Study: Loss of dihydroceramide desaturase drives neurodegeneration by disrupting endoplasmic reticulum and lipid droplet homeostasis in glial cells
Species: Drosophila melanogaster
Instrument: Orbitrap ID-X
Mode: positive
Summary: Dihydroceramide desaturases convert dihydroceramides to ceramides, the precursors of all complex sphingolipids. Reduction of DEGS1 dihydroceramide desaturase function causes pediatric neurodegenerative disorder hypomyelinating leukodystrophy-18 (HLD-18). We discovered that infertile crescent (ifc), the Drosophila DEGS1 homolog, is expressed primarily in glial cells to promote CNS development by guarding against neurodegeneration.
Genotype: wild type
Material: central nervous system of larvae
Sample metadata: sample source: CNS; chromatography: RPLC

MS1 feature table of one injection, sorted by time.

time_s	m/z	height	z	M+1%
81	752.791	1.3e5	-	-
81	828.810	1.0e5	-	-
81	652.795	8.6e4	-	-
81	954.755	6.0e4	-	-
81	946.724	5.8e4	-	-
81	214.990	5.8e4	-	-
81	720.783	5.6e4	-	-
81	296.009	5.5e4	-	-
81	838.697	4.2e4	-	-
81	964.784	4.2e4	-	-
81	618.813	3.7e4	-	-
81	1012.714	3.5e4	-	-
82	702.864	1.6e5	-	-
82	770.851	9.4e4	-	-
82	594.837	8.7e4	-	-
82	896.797	6.1e4	-	-
82	838.838	5.1e4	-	-
82	846.729	4.2e4	-	-
82	442.846	3.9e4	-	-
82	1032.772	3.1e4	-	-
82	730.811	3.0e4	-	-
82	906.826	2.6e4	-	-
82	319.136	6.7e4	-	-
82	662.824	5.4e4	-	-
82	363.163	4.5e4	-	-
82	336.016	4.4e4	-	-
82	562.805	4.3e4	-	-
82	249.061	4.1e4	-	-
82	956.753	3.6e4	-	-
82	564.802	3.1e4	-	-
82	914.716	3.0e4	-	-
82	856.757	2.6e4	-	-
82	225.207	1.1e5	-	-
82	210.050	7.0e4	-	-
82	504.846	5.9e4	-	-
82	514.875	5.9e4	-	-
82	338.194	5.3e4	-	-
82	650.850	3.0e4	-	-
82	708.809	3.0e4	-	-
82	622.761	2.7e4	-	-
83	378.900	6.9e4	-	-
83	257.100	5.8e4	-	-
83	494.818	3.9e4	-	-
83	630.792	3.7e4	-	-
83	438.856	3.3e4	-	-
83	632.789	2.6e4	-	-
83	690.748	2.6e4	-	-
83	500.378	2.5e4	-	-
83	388.254	1.6e5	1	19
83	232.897	1.2e5	-	-
83	608.385	1.2e5	1	39
83	275.110	1.1e5	-	-
83	301.126	9.5e4	-	-
83	446.888	9.3e4	-	-
83	350.196	9.1e4	1	21
83	436.859	8.9e4	-	-
83	629.315	8.7e4	1	37
83	248.222	8.3e4	-	-
83	652.411	6.7e4	-	-
83	640.821	6.5e4	-	-
83	582.863	5.2e4	-	-
83	368.871	5.1e4	-	-
83	572.834	5.1e4	-	-
83	247.115	4.8e4	-	-
83	234.894	4.0e4	-	-
83	428.827	4.0e4	-	-
83	776.796	3.9e4	-	-
83	698.780	3.8e4	-	-
83	345.152	3.1e4	-	-
83	766.767	2.9e4	-	-
83	506.843	2.7e4	-	-
83	542.823	2.7e4	-	-
83	270.873	2.6e4	-	-
83	552.776	2.6e4	-	-
84	585.288	1.6e5	1	27
84	327.201	1.1e5	-	-
84	270.978	8.5e4	-	-
84	335.168	6.5e4	-	-
84	291.141	6.0e4	-	-
84	673.341	5.1e4	1	38
84	371.228	4.9e4	-	-
84	256.175	4.1e4	-	-
84	231.084	4.1e4	-	-
84	415.254	3.3e4	-	-
84	203.081	3.0e4	-	-
84	317.138	2.8e4	-	-
84	238.863	2.5e4	-	-
84	287.127	1.2e5	1	12
84	260.115	4.1e4	-	-
85	542.266	4.8e4	-	-
85	351.142	2.9e4	-	-
86	240.181	1.1e5	1	19
86	367.155	4.3e4	-	-
86	410.187	4.0e4	-	-
86	328.832	3.9e4	-	-
86	338.861	3.5e4	-	-
86	273.131	3.3e4	-	-
86	202.886	3.0e4	-	-
86	441.188	2.5e4	-	-
86	203.085	9.4e4	-	-
